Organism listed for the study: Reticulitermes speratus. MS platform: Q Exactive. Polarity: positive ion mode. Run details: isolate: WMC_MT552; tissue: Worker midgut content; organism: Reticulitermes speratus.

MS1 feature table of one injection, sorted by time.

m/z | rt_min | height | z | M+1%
304.2716 | 56.97 | 2.9e4 | - | -
403.0015 | 56.97 | 2.1e4 | - | -
396.1625 | 57.01 | 3.1e4 | - | -
443.0946 | 57.01 | 2.3e4 | - | -
282.2790 | 57.04 | 6.4e4 | - | -
286.2376 | 57.04 | 2.6e4 | - | -
483.0154 | 57.12 | 5.4e4 | - | -
313.1434 | 57.16 | 3.1e4 | - | -
634.9608 | 57.20 | 8.9e4 | - | -
379.9794 | 57.20 | 3.1e4 | - | -
232.9675 | 57.20 | 2.5e4 | - | -
300.2021 | 57.20 | 2.2e4 | - | -
380.0162 | 57.23 | 1.3e5 | - | -
746.5629 | 57.23 | 4.0e4 | - | -
330.0085 | 57.26 | 3.8e4 | - | -
235.0991 | 57.26 | 3.4e4 | - | -
276.1210 | 57.30 | 6.5e4 | - | -
239.1430 | 57.30 | 3.3e4 | - | -
230.2478 | 57.30 | 3.1e4 | - | -
382.1105 | 57.30 | 3.0e4 | - | -
238.0498 | 57.37 | 3.0e4 | - | -
272.1858 | 57.37 | 2.5e4 | - | -
251.1640 | 57.41 | 3.3e4 | - | -
353.9415 | 57.41 | 2.1e4 | - | -
347.9933 | 57.45 | 3.3e4 | - | -
549.8772 | 57.45 | 2.7e4 | - | -
237.1485 | 57.45 | 2.5e4 | - | -
471.0432 | 57.49 | 3.1e4 | - | -
395.0713 | 57.53 | 4.7e4 | - | -
273.1224 | 57.53 | 3.6e4 | - | -
251.0370 | 57.60 | 1.2e5 | - | -
285.2061 | 57.60 | 4.2e4 | - | -
537.5360 | 57.60 | 2.2e4 | - | -
559.9216 | 57.60 | 2.1e4 | - | -
555.8722 | 57.64 | 3.6e4 | - | -
514.0927 | 57.64 | 3.6e4 | - | -
403.0750 | 57.64 | 2.9e4 | - | -
601.9136 | 57.64 | 2.5e4 | - | -
413.9962 | 57.68 | 2.2e4 | - | -
440.9684 | 57.68 | 2.1e4 | - | -
